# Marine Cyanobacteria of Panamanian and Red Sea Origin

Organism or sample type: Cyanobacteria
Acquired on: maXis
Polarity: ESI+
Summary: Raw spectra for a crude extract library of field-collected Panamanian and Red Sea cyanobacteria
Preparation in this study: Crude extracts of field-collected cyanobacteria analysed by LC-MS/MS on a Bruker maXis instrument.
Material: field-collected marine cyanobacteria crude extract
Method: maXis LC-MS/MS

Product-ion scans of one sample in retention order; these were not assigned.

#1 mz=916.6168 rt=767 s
- 206.1569 <6%>
- 286.1810 <6%>
- 293.1701 <15%>
- 297.1705 <7%>
- 303.1203 <6%>
- 305.0985 <9%>
- 309.0937 <7%>
- 312.1658 <9%>
- 314.1745 <9%>
- 321.1315 <6%>
- 332.1914 <9%>
- 342.1731 <8%>
- 351.1069 <15%>
- 360.1815 <18%>
- 378.1911 <12%>
- 379.1924 <7%>
- 381.1576 <11%>
- 391.2904 <8%>
- 400.1788 <6%>
- 435.2555 <7%>
- 463.3009 <6%>
- 477.3115 <8%>
- 508.3141 <7%>
- 721.5565 <6%>
- 736.5815 <7%>
- 744.4805 <7%>
- 797.5836 <8%>
- 855.5997 <11%>
- 856.5967 <11%>
- 856.6768 <6%>
- 857.5944 <9%>
- 858.6152 <9%>
- 912.5858 <6%>
- 913.6225 <9%>
- 914.5927 <44%>
- 916.6140 <100%>

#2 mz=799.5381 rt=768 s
- 105.0687 <12%>
- 109.1023 <8%>
- 227.2071 <7%>
- 313.2689 <6%>
- 321.2449 <6%>
- 325.2052 <8%>
- 341.2656 <6%>
- 461.2294 <8%>
- 468.2865 <9%>
- 488.4307 <7%>
- 497.3128 <32%>
- 498.3099 <6%>
- 529.2042 <8%>
- 543.2922 <14%>
- 544.2893 <9%>
- 619.5474 <11%>
- 647.4580 <9%>
- 779.5453 <8%>
- 795.5438 <7%>
- 796.5405 <14%>
- 796.6483 <6%>
- 797.5940 <6%>
- 797.6697 <10%>
- 799.5342 <100%>

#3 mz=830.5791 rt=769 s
- 249.1103 <6%>
- 260.1620 <5%>
- 270.1632 <5%>
- 272.1638 <5%>
- 277.1077 <14%>
- 288.1559 <10%>
- 295.1168 <23%>
- 296.1234 <7%>
- 306.1698 <6%>
- 316.1566 <12%>
- 328.1514 <6%>
- 332.1484 <7%>
- 334.1666 <26%>
- 350.1575 <5%>
- 352.1754 <7%>
- 374.1592 <10%>
- 375.1623 <5%>
- 478.3187 <5%>
- 544.2936 <5%>
- 598.4164 <5%>
- 601.3693 <6%>
- 656.4241 <7%>
- 657.4090 <6%>
- 658.4284 <11%>
- 661.3959 <7%>
- 718.4565 <10%>
- 719.4640 <5%>
- 768.5419 <15%>
- 769.5406 <12%>
- 770.5526 <22%>
- 771.5562 <6%>
- 773.5173 <6%>
- 774.5108 <6%>
- 827.5692 <5%>
- 828.5607 <71%>
- 830.5763 <100%>

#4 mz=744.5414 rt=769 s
- 105.0688 <4%>
- 121.1003 <3%>
- 122.0910 <6%>
- 182.0838 <3%>
- 205.0849 <6%>
- 234.1504 <2%>
- 235.1369 <3%>
- 251.0877 <4%>
- 349.1467 <2%>
- 380.1685 <3%>
- 381.3196 <2%>
- 408.1660 <2%>
- 460.2672 <3%>
- 460.3913 <4%>
- 495.3017 <2%>
- 518.2738 <3%>
- 520.2961 <3%>
- 533.2523 <4%>
- 534.2572 <3%>
- 630.3936 <5%>
- 632.4133 <9%>
- 633.4303 <3%>
- 635.3685 <2%>
- 653.3226 <4%>
- 661.4832 <2%>
- 686.4665 <2%>
- 693.3503 <7%>
- 709.3817 <100%>
- 709.5783 <3%>
- 710.3940 <9%>
- 719.4059 <3%>
- 730.5740 <2%>
- 741.5305 <2%>
- 741.6527 <5%>
- 742.5256 <12%>
- 744.5400 <36%>

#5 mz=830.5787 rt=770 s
- 194.1273 <5%>
- 242.1527 <7%>
- 249.1146 <5%>
- 270.1512 <8%>
- 277.1088 <7%>
- 278.1113 <4%>
- 288.1606 <9%>
- 295.1151 <21%>
- 306.1678 <10%>
- 316.1511 <4%>
- 332.1520 <6%>
- 334.1660 <21%>
- 335.1644 <8%>
- 352.1734 <5%>
- 374.1633 <6%>
- 467.2635 <4%>
- 515.3350 <4%>
- 546.2963 <6%>
- 656.4109 <4%>
- 658.4313 <7%>
- 659.4318 <5%>
- 710.5276 <7%>
- 711.5314 <7%>
- 717.4380 <5%>
- 719.4668 <6%>
- 768.5350 <8%>
- 769.5371 <8%>
- 770.5544 <14%>
- 771.5610 <7%>
- 772.5471 <4%>
- 773.5054 <4%>
- 774.5212 <4%>
- 811.6067 <5%>
- 826.5989 <4%>
- 828.5580 <37%>
- 830.5740 <100%>

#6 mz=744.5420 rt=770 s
- 118.1247 <7%>
- 205.0845 <8%>
- 207.1035 <5%>
- 223.0940 <4%>
- 233.0777 <4%>
- 251.0904 <36%>
- 265.1431 <4%>
- 269.1003 <11%>
- 308.1412 <5%>
- 460.2683 <5%>
- 463.2223 <6%>
- 518.2698 <5%>
- 519.2974 <3%>
- 534.2615 <6%>
- 535.2670 <4%>
- 536.2823 <4%>
- 575.3514 <8%>
- 576.3647 <4%>
- 577.3575 <5%>
- 627.4879 <4%>
- 630.3970 <12%>
- 631.3989 <5%>
- 632.4146 <13%>
- 633.4123 <6%>
- 635.3745 <11%>
- 636.3769 <5%>
- 653.3279 <3%>
- 684.5097 <4%>
- 687.4761 <9%>
- 693.3481 <7%>
- 709.3795 <100%>
- 741.5475 <6%>
- 741.6284 <4%>
- 742.5201 <38%>
- 742.6046 <8%>
- 744.5380 <61%>

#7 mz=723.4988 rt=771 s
- 65.9017 <7%>
- 169.0237 <6%>
- 181.0742 <6%>
- 225.0730 <6%>
- 245.0687 <5%>
- 251.0974 <5%>
- 294.1390 <10%>
- 308.1465 <6%>
- 317.1717 <6%>
- 346.2507 <6%>
- 351.2220 <5%>
- 381.2196 <10%>
- 419.2745 <17%>
- 420.2833 <8%>
- 420.7863 <7%>
- 424.2615 <6%>
- 460.3966 <6%>
- 466.2844 <6%>
- 499.2422 <53%>
- 500.2478 <16%>
- 556.4700 <7%>
- 593.4384 <7%>
- 611.3655 <30%>
- 612.3730 <8%>
- 685.4518 <7%>
- 721.4681 <9%>
- 721.5922 <7%>
- 723.4906 <100%>

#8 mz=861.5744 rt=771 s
- 146.1181 <11%>
- 189.1607 <8%>
- 233.0854 <5%>
- 289.0938 <7%>
- 305.0995 <7%>
- 320.3140 <7%>
- 351.1123 <8%>
- 577.2693 <7%>
- 581.3109 <8%>
- 689.4337 <9%>
- 737.5662 <6%>
- 749.4440 <10%>
- 801.5524 <23%>
- 857.5179 <6%>
- 857.6235 <5%>
- 858.6080 <20%>
- 859.6223 <15%>
- 861.5629 <100%>

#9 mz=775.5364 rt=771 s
- 146.1170 <17%>
- 161.0831 <11%>
- 348.2992 <9%>
- 497.2797 <7%>
- 521.3782 <7%>
- 552.3062 <8%>
- 565.2753 <7%>
- 645.3930 <9%>
- 663.4059 <37%>
- 663.4680 <8%>
- 664.4103 <11%>
- 762.5742 <8%>
- 771.4980 <8%>
- 772.5605 <11%>
- 773.4323 <7%>
- 773.5838 <13%>
- 775.5332 <100%>

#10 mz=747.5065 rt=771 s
- 205.0854 <6%>
- 223.0976 <2%>
- 233.0837 <3%>
- 251.0914 <21%>
- 252.0935 <3%>
- 269.1015 <3%>
- 575.3551 <5%>
- 576.3616 <2%>
- 632.4138 <3%>
- 635.3749 <4%>
- 687.4803 <5%>
- 688.4838 <3%>
- 693.3488 <4%>
- 709.3799 <100%>
- 710.3839 <37%>
- 711.3789 <28%>
- 712.3809 <3%>
- 744.5374 <8%>
- 745.5380 <5%>
- 747.5008 <48%>

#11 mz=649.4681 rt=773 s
- 123.1132 <2%>
- 139.0741 <2%>
- 149.0581 <3%>
- 165.0908 <2%>
- 177.0562 <3%>
- 189.0814 <1%>
- 193.0580 <2%>
- 195.0652 <6%>
- 196.0661 <2%>
- 213.0757 <16%>
- 214.0803 <3%>
- 305.1668 <2%>
- 306.1720 <3%>
- 311.0685 <2%>
- 347.1813 <2%>
- 365.1927 <5%>
- 390.2484 <2%>
- 391.2367 <3%>
- 423.1938 <6%>
- 424.1969 <2%>
- 425.2158 <4%>
- 441.2922 <2%>
- 477.3193 <9%>
- 478.3180 <4%>
- 479.2664 <2%>
- 535.2576 <2%>
- 535.3210 <10%>
- 536.3337 <8%>
- 537.3345 <9%>
- 538.3409 <3%>
- 539.3455 <1%>
- 589.4448 <7%>
- 590.4418 <3%>
- 646.4463 <2%>
- 647.4469 <70%>
- 649.4644 <100%>

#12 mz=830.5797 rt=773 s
- 226.1143 <3%>
- 243.1480 <5%>
- 254.0962 <3%>
- 277.1040 <14%>
- 278.1080 <4%>
- 288.1600 <4%>
- 295.1181 <9%>
- 296.1188 <4%>
- 306.1690 <6%>
- 314.1321 <3%>
- 316.1497 <5%>
- 328.1540 <3%>
- 332.1503 <4%>
- 334.1649 <18%>
- 335.1687 <10%>
- 337.1254 <4%>
- 352.1772 <4%>
- 366.2267 <3%>
- 401.2617 <3%>
- 426.2518 <3%>
- 486.2804 <3%>
- 546.3026 <3%>
- 598.4042 <4%>
- 658.4291 <5%>
- 659.4427 <4%>
- 710.5261 <5%>
- 718.4492 <5%>
- 719.4751 <10%>
- 720.4738 <3%>
- 721.4042 <3%>
- 768.5323 <3%>
- 770.5553 <12%>
- 771.5522 <6%>
- 827.6325 <3%>
- 828.5555 <16%>
- 830.5750 <100%>

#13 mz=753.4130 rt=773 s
- 251.0924 <2%>
- 654.3160 <2%>
- 693.3470 <4%>
- 694.3511 <3%>
- 695.3473 <3%>
- 709.3806 <100%>
- 710.3821 <58%>
- 711.3812 <81%>
- 711.4802 <3%>
- 712.3821 <36%>
- 713.3838 <6%>
- 714.3868 <2%>
- 749.5126 <6%>
- 750.5126 <5%>

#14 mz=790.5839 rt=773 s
- 229.0979 <5%>
- 236.1431 <4%>
- 285.7455 <4%>
- 295.0623 <5%>
- 362.3021 <4%>
- 390.2148 <4%>
- 419.2801 <6%>
- 438.2103 <3%>
- 474.3669 <5%>
- 481.2308 <4%>
- 494.3156 <4%>
- 499.2256 <3%>
- 551.2632 <4%>
- 709.3695 <5%>
- 724.5563 <5%>
- 752.4133 <4%>
- 786.5635 <4%>
- 786.6323 <5%>
- 787.5513 <6%>
- 788.4350 <3%>
- 788.4719 <7%>
- 788.5360 <11%>
- 788.5907 <8%>
- 788.8280 <3%>
- 790.5814 <100%>

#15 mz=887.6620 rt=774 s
- 147.0939 <7%>
- 187.0863 <9%>
- 252.1551 <7%>
- 342.1943 <7%>
- 503.2485 <9%>
- 515.2334 <6%>
- 521.2538 <8%>
- 531.2351 <16%>
- 532.2418 <11%>
- 537.2293 <6%>
- 549.0552 <8%>
- 549.2500 <12%>
- 549.3238 <7%>
- 550.2578 <6%>
- 551.2238 <6%>
- 559.2422 <5%>
- 560.2278 <6%>
- 565.2343 <6%>
- 566.2512 <5%>
- 591.2613 <26%>
- 592.2670 <8%>
- 593.2640 <8%>
- 594.2749 <8%>
- 608.2708 <8%>
- 609.2632 <14%>
- 610.2806 <12%>
- 611.2497 <9%>
- 624.4305 <10%>
- 775.5251 <7%>
- 788.5818 <5%>
- 867.5610 <5%>
- 884.7176 <9%>
- 885.5543 <23%>
- 885.6223 <8%>
- 885.6647 <12%>
- 887.6556 <100%>

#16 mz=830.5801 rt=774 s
- 231.1054 <5%>
- 242.1534 <6%>
- 249.1193 <5%>
- 254.1025 <4%>
- 259.0972 <5%>
- 272.1643 <4%>
- 277.1096 <5%>
- 288.1599 <6%>
- 295.1172 <16%>
- 296.1209 <5%>
- 298.1413 <4%>
- 306.1652 <5%>
- 334.1645 <20%>
- 338.1276 <4%>
- 352.1712 <7%>
- 384.2367 <4%>
- 419.2735 <5%>
- 499.2433 <4%>
- 598.3932 <4%>
- 640.4478 <7%>
- 656.4179 <4%>
- 658.4288 <6%>
- 710.5264 <4%>
- 718.4436 <5%>
- 719.4662 <5%>
- 720.4675 <9%>
- 768.5197 <5%>
- 770.5505 <9%>
- 775.5264 <4%>
- 826.5836 <8%>
- 826.6347 <5%>
- 827.5974 <6%>
- 827.6437 <5%>
- 828.5552 <26%>
- 828.6220 <5%>
- 830.5732 <100%>

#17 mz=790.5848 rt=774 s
- 118.0836 <4%>
- 125.0627 <4%>
- 145.0459 <4%>
- 148.1175 <3%>
- 151.1544 <4%>
- 219.1419 <4%>
- 261.0719 <4%>
- 321.1829 <4%>
- 357.2311 <5%>
- 373.2065 <3%>
- 375.2481 <3%>
- 420.2747 <5%>
- 551.2699 <4%>
- 553.2803 <5%>
- 701.5206 <3%>
- 709.3712 <3%>
- 729.5394 <4%>
- 786.4453 <4%>
- 786.5992 <3%>
- 787.4570 <7%>
- 787.5452 <11%>
- 787.6111 <2%>
- 788.4116 <4%>
- 788.5125 <6%>
- 788.5770 <4%>
- 788.6317 <5%>
- 790.5778 <100%>

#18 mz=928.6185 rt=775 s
- 148.1086 <4%>
- 187.1528 <5%>
- 211.0946 <4%>
- 280.1622 <6%>
- 289.1411 <4%>
- 298.1754 <5%>
- 323.1116 <5%>
- 326.1768 <21%>
- 327.1800 <4%>
- 330.3143 <5%>
- 344.1864 <10%>
- 354.1695 <7%>
- 372.1800 <8%>
- 373.1845 <6%>
- 390.1908 <10%>
- 391.1899 <6%>
- 565.2332 <8%>
- 566.2541 <5%>
- 594.2735 <6%>
- 606.2532 <4%>
- 607.2581 <4%>
- 644.4140 <4%>
- 653.2760 <4%>
- 655.2460 <4%>
- 696.4511 <5%>
- 756.4598 <6%>
- 790.5812 <7%>
- 808.5751 <5%>
- 868.5833 <16%>
- 869.6101 <10%>
- 870.6052 <6%>
- 924.6219 <6%>
- 925.5574 <5%>
- 925.6342 <7%>
- 926.6666 <16%>
- 928.6060 <100%>

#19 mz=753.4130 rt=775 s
- 187.0765 <3%>
- 206.0913 <3%>
- 233.0776 <4%>
- 234.0764 <4%>
- 252.0968 <3%>
- 253.1063 <2%>
- 269.1025 <4%>
- 270.1025 <2%>
- 271.1301 <2%>
- 279.0849 <3%>
- 289.0734 <3%>
- 315.0499 <2%>
- 325.0899 <5%>
- 326.0952 <3%>
- 331.1404 <3%>
- 381.1557 <2%>
- 517.3372 <2%>
- 521.2139 <3%>
- 535.3337 <2%>
- 559.2656 <3%>
- 653.3118 <3%>
- 653.3509 <2%>
- 693.3439 <10%>
- 694.3465 <5%>
- 695.3528 <4%>
- 697.3538 <3%>
- 709.3799 <100%>
- 710.3835 <66%>
- 711.3791 <90%>
- 712.3784 <33%>
- 713.3807 <9%>
- 714.3803 <2%>
- 749.5107 <16%>
- 750.5095 <10%>
- 750.5884 <2%>
- 751.5372 <5%>

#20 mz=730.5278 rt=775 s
- 153.0824 <8%>
- 165.1137 <8%>
- 179.1057 <8%>
- 194.1267 <7%>
- 195.1372 <8%>
- 207.1322 <29%>
- 208.1349 <10%>
- 223.0951 <8%>
- 234.2194 <9%>
- 250.1390 <15%>
- 251.0851 <14%>
- 262.2611 <8%>
- 269.0988 <18%>
- 271.1060 <7%>
- 279.0904 <10%>
- 293.1692 <53%>
- 294.1748 <16%>
- 356.2094 <8%>
- 379.2726 <9%>
- 432.2534 <9%>
- 444.1923 <9%>
- 453.3188 <8%>
- 516.3776 <9%>
- 538.4211 <8%>
- 546.5291 <9%>
- 548.5330 <9%>
- 554.3943 <8%>
- 558.3853 <9%>
- 564.8481 <8%>
- 666.5317 <9%>
- 712.5640 <8%>
- 727.5349 <8%>
- 727.6291 <14%>
- 728.5150 <21%>
- 728.6062 <16%>
- 730.5277 <100%>

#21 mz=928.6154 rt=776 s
- 298.1823 <4%>
- 308.1671 <4%>
- 317.1771 <5%>
- 321.1844 <4%>
- 326.0885 <4%>
- 326.1791 <6%>
- 327.1859 <4%>
- 328.1890 <5%>
- 344.1827 <9%>
- 345.1759 <6%>
- 372.1839 <7%>
- 378.1585 <4%>
- 390.1913 <16%>
- 391.1944 <12%>
- 451.2343 <5%>
- 563.3752 <4%>
- 565.2341 <6%>
- 565.2889 <5%>
- 567.2621 <4%>
- 567.2986 <8%>
- 568.8737 <4%>
- 584.3224 <4%>
- 653.2686 <4%>
- 756.4603 <5%>
- 758.4863 <4%>
- 808.5679 <5%>
- 816.4691 <4%>
- 868.5860 <10%>
- 869.5884 <15%>
- 871.6254 <6%>
- 885.5563 <4%>
- 924.5542 <4%>
- 925.6086 <7%>
- 925.6486 <6%>
- 926.6772 <16%>
- 928.6101 <100%>

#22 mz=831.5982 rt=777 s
- 108.0801 <3%>
- 175.1100 <3%>
- 203.1110 <3%>
- 249.1134 <4%>
- 259.0938 <2%>
- 270.1477 <3%>
- 277.1044 <8%>
- 285.0947 <3%>
- 286.1456 <3%>
- 288.1641 <4%>
- 295.1208 <10%>
- 311.2462 <4%>
- 334.1734 <3%>
- 338.1320 <3%>
- 338.2271 <3%>
- 350.1524 <3%>
- 417.3020 <3%>
- 521.2468 <3%>
- 525.2593 <3%>
- 568.3524 <3%>
- 596.3818 <3%>
- 607.3453 <3%>
- 664.4553 <3%>
- 719.4694 <18%>
- 720.4706 <8%>
- 722.4431 <3%>
- 770.5551 <7%>
- 773.5135 <5%>
- 774.5292 <4%>
- 827.5919 <4%>
- 827.6699 <3%>
- 828.5585 <10%>
- 829.4609 <3%>
- 829.5820 <18%>
- 829.8639 <3%>
- 831.5938 <100%>

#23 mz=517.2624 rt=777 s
- 213.1633 <2%>
- 243.1825 <2%>
- 261.1399 <2%>
- 264.1541 <1%>
- 285.0977 <2%>
- 446.2340 <1%>
- 460.4016 <2%>
- 461.2635 <2%>
- 462.2690 <2%>
- 470.2085 <3%>
- 473.1952 <2%>
- 475.2477 <1%>
- 476.2573 <1%>
- 486.1775 <2%>
- 488.2196 <16%>
- 489.2286 <5%>
- 489.2578 <8%>
- 490.2820 <2%>
- 491.9875 <1%>
- 499.2486 <2%>
- 500.2491 <2%>
- 501.2293 <2%>
- 502.2325 <3%>
- 503.2338 <2%>
- 504.4793 <2%>
- 515.3627 <1%>
- 515.4314 <1%>
- 517.2587 <100%>

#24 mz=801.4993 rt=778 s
- 147.1182 <6%>
- 299.2539 <4%>
- 323.1576 <6%>
- 423.7949 <7%>
- 479.4130 <6%>
- 488.2475 <7%>
- 488.4303 <5%>
- 489.4446 <8%>
- 515.2346 <10%>
- 519.2793 <4%>
- 521.2858 <5%>
- 547.2702 <42%>
- 548.2837 <10%>
- 549.2830 <10%>
- 564.2701 <13%>
- 565.2823 <21%>
- 566.2860 <4%>
- 699.6571 <5%>
- 736.5689 <29%>
- 736.6761 <4%>
- 737.5714 <6%>
- 798.5693 <5%>
- 798.6813 <8%>
- 799.6732 <9%>
- 801.4926 <100%>

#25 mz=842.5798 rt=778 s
- 122.0946 <6%>
- 226.1536 <4%>
- 247.0997 <3%>
- 272.1599 <4%>
- 283.1447 <5%>
- 300.1591 <5%>
- 310.1368 <3%>
- 318.1741 <14%>
- 319.1693 <5%>
- 328.1509 <4%>
- 346.1645 <15%>
- 347.1707 <6%>
- 364.1727 <11%>
- 365.1892 <5%>
- 383.6782 <3%>
- 383.8107 <3%>
- 403.2196 <5%>
- 515.2524 <4%>
- 516.2632 <5%>
- 558.3077 <6%>
- 610.4091 <5%>
- 670.4286 <5%>
- 716.4165 <4%>
- 722.5421 <6%>
- 723.5416 <5%>
- 730.4340 <7%>
- 736.5673 <5%>
- 782.5479 <13%>
- 783.5511 <6%>
- 784.5684 <3%>
- 839.5179 <4%>
- 839.6536 <4%>
- 840.4662 <3%>
- 840.6252 <8%>
- 840.7595 <4%>
- 842.5752 <100%>

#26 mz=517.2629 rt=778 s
- 124.0841 <1%>
- 204.1489 <1%>
- 248.1369 <1%>
- 380.7427 <1%>
- 410.2548 <1%>
- 418.2130 <1%>
- 432.2382 <2%>
- 445.2326 <1%>
- 446.2451 <1%>
- 458.2428 <1%>
- 461.2694 <3%>
- 462.2710 <3%>
- 463.2395 <1%>
- 469.2193 <1%>
- 470.2163 <1%>
- 471.2129 <1%>
- 471.2786 <1%>
- 473.1947 <2%>
- 474.1996 <1%>
- 475.2520 <1%>
- 487.2151 <1%>
- 488.2212 <18%>
- 489.0528 <1%>
- 489.2213 <9%>
- 489.2640 <4%>
- 490.2249 <2%>
- 490.2562 <3%>
- 491.2299 <1%>
- 499.2495 <1%>
- 502.2371 <4%>
- 503.2381 <2%>
- 514.3860 <1%>
- 515.2510 <1%>
- 515.3565 <5%>
- 515.4403 <1%>
- 517.2609 <100%>

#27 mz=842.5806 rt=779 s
- 254.1545 <5%>
- 272.1699 <3%>
- 300.1586 <8%>
- 301.1586 <3%>
- 302.1755 <2%>
- 318.1687 <9%>
- 319.1718 <6%>
- 328.1563 <7%>
- 329.1574 <6%>
- 346.1621 <17%>
- 347.1686 <5%>
- 364.1793 <8%>
- 365.1837 <3%>
- 386.1598 <2%>
- 477.3081 <2%>
- 498.2819 <3%>
- 504.2560 <3%>
- 558.3032 <3%>
- 566.2776 <3%>
- 587.3519 <3%>
- 610.4078 <2%>
- 670.4290 <9%>
- 671.4410 <6%>
- 730.4459 <8%>
- 731.4557 <2%>
- 736.5699 <4%>
- 737.5651 <3%>
- 782.5538 <14%>
- 782.7312 <3%>
- 783.5573 <9%>
- 784.5596 <6%>
- 787.5712 <2%>
- 839.6170 <8%>
- 840.4992 <2%>
- 840.6157 <3%>
- 842.5762 <100%>

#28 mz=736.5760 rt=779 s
- 150.0929 <2%>
- 156.1342 <2%>
- 201.1620 <2%>
- 236.1494 <7%>
- 236.2374 <2%>
- 236.8784 <2%>
- 244.1344 <2%>
- 251.1384 <2%>
- 308.1523 <5%>
- 314.1735 <2%>
- 322.1930 <3%>
- 351.8283 <2%>
- 438.2889 <2%>
- 456.3710 <2%>
- 457.3819 <2%>
- 474.3755 <6%>
- 475.3787 <5%>
- 498.3754 <3%>
- 500.3947 <5%>
- 501.3976 <2%>
- 501.4820 <2%>
- 550.4105 <4%>
- 574.5042 <4%>
- 575.4286 <5%>
- 575.5037 <3%>
- 662.5312 <2%>
- 674.4741 <2%>
- 732.5644 <2%>
- 733.4514 <2%>
- 733.5024 <3%>
- 733.5469 <5%>
- 733.5995 <2%>
- 734.4178 <2%>
- 734.5336 <3%>
- 734.5951 <3%>
- 736.5709 <100%>

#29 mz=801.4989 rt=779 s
- 146.1171 <5%>
- 157.1035 <5%>
- 233.1740 <6%>
- 308.2325 <7%>
- 375.2482 <6%>
- 433.2263 <5%>
- 487.2465 <5%>
- 488.2493 <7%>
- 488.4371 <7%>
- 489.4430 <4%>
- 508.2898 <7%>
- 515.2468 <12%>
- 516.2449 <6%>
- 547.2724 <55%>
- 548.2728 <12%>
- 549.2712 <6%>
- 564.2745 <17%>
- 565.2769 <22%>
- 566.2780 <11%>
- 567.3071 <5%>
- 613.4940 <7%>
- 735.4849 <4%>
- 736.4654 <4%>
- 736.5654 <32%>
- 737.5862 <8%>
- 769.4498 <4%>
- 772.6483 <6%>
- 798.6519 <7%>
- 799.5482 <11%>
- 799.6689 <5%>
- 801.4949 <100%>

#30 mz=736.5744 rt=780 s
- 192.0667 <2%>
- 225.0740 <1%>
- 234.1531 <2%>
- 236.1478 <2%>
- 251.1393 <1%>
- 290.1487 <2%>
- 306.1427 <2%>
- 308.1513 <1%>
- 379.0989 <2%>
- 401.3567 <2%>
- 438.2807 <1%>
- 456.3598 <2%>
- 457.3697 <3%>
- 463.3085 <2%>
- 464.2972 <2%>
- 474.3764 <6%>
- 475.3798 <2%>
- 476.3862 <1%>
- 478.2739 <1%>
- 482.3853 <2%>
- 498.3896 <1%>
- 500.3955 <3%>
- 501.4032 <1%>
- 548.3969 <2%>
- 550.4023 <4%>
- 570.3531 <1%>
- 575.4280 <4%>
- 576.4328 <2%>
- 608.4185 <2%>
- 627.4365 <1%>
- 732.5912 <2%>
- 733.5231 <2%>
- 734.5801 <5%>
- 736.5688 <100%>
